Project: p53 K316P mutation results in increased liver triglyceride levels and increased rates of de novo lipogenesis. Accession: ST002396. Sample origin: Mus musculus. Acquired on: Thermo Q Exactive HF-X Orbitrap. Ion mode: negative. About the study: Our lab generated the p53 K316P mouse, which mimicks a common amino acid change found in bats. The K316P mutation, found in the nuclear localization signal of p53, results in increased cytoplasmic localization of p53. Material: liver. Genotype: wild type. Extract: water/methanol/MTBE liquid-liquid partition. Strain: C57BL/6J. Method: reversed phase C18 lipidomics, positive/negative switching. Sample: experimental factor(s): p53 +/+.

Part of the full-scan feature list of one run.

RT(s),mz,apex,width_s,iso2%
655,1560.1003,1.1e6,12,-
655,912.5956,7.6e5,6,-
655,852.5757,4.3e5,12,-
655,1584.0890,3.9e5,11,-
655,829.5803,3.5e5,13,-
655,329.2490,2.0e5,8,-
656,810.6012,1.1e6,5,-
656,305.2488,9.5e5,5,-
656,1522.8631,7.6e5,5,-
656,1486.9005,4.7e5,7,-
656,786.5315,4.7e5,13,-
656,724.5025,3.1e5,14,-
657,806.5744,1.2e6,5,-
657,1546.1171,1.2e6,9,-
657,218.7124,7.5e5,9,-
657,673.4824,5.7e5,60,-
657,1574.1154,5.5e5,10,-
657,814.5608,5.1e5,16,-
657,699.4983,4.8e5,44,-
657,888.6257,3.8e5,8,-
657,1614.1814,3.6e5,9,-
657,321.2108,2.7e5,13,-
659,1542.0818,1.3e6,5,-
659,303.2334,9.8e5,7,-
659,464.3153,8.4e5,5,-
659,1494.0919,6.4e5,7,77
659,1527.1169,5.2e5,13,-
659,1572.1021,5.2e5,9,-
659,1549.1124,4.8e5,7,-
659,895.4700,4.6e5,5,-
659,1092.6626,4.4e5,5,-
659,266.9869,2.9e5,11,-
659,259.0173,2.2e5,9,-
660,1509.1112,5.1e5,5,-
661,900.6366,1.2e6,5,-
661,674.5147,1.2e6,7,-
661,862.6097,1.0e6,9,-
661,808.5067,5.5e5,5,-
663,1800.1184,5.4e5,9,-
663,266.1518,3.9e5,22,-
663,674.4851,3.0e5,5,-
664,1538.1504,1.2e6,9,-
664,293.1796,1.2e6,21,-
665,762.5090,1.3e6,49,-
665,950.6130,1.2e6,9,-
665,1580.1591,1.2e6,6,-
665,1554.1512,9.6e5,9,-
665,1590.1706,9.0e5,4,-
665,738.5096,8.5e5,25,-
665,676.5293,6.3e5,6,-
665,1530.1458,6.1e5,6,-
665,339.2003,6.0e5,16,-
665,786.6027,5.3e5,5,-
665,1616.1802,4.8e5,7,-
665,1488.1354,3.2e5,6,-
665,893.0415,2.8e5,17,-
665,341.0036,2.6e5,8,-
665,1134.7537,2.1e5,9,-
667,874.5816,1.3e6,8,-
667,1514.1533,1.2e6,6,52
667,1544.1667,1.1e6,5,-
667,1565.1657,6.1e5,5,-
667,1738.2240,5.9e5,5,-
667,824.5448,5.7e5,13,-
668,1688.2078,1.1e6,6,-
668,849.5973,8.6e5,6,-
668,281.2488,6.4e5,6,-
668,1611.1966,5.8e5,6,-
668,1659.2234,3.5e5,8,-
668,672.4706,3.3e5,22,-
668,844.0670,3.1e5,41,-
668,242.1761,3.0e5,33,-
669,833.0580,8.8e5,6,-
669,968.5830,5.5e5,9,-
669,842.6299,5.3e5,8,-
670,1712.2587,6.3e5,8,-
670,1537.2024,3.4e5,5,-
672,890.6299,1.3e6,5,-
672,1591.2404,1.2e6,5,41
672,1184.8313,5.1e5,57,-
672,845.6333,4.9e5,7,-
673,1500.9174,1.2e6,5,37
673,1640.3081,1.0e6,8,60
673,218.7139,7.0e5,9,-
673,1685.2430,6.5e5,8,43
673,1513.2071,5.3e5,7,-
673,793.6009,4.7e5,13,-
673,888.5729,3.0e5,11,-
674,1588.2814,1.3e6,7,-
674,564.5366,9.9e5,5,-
674,848.5938,8.1e5,7,-
674,875.6157,6.6e5,7,-
674,1711.2557,6.5e5,7,-
674,1634.2180,5.6e5,8,-
674,819.6164,4.7e5,14,-
674,616.5684,4.3e5,5,-
674,1135.7565,3.1e5,16,-
676,1553.2026,1.3e6,8,88
676,636.5593,8.6e5,5,-
676,1605.2329,8.1e5,11,95
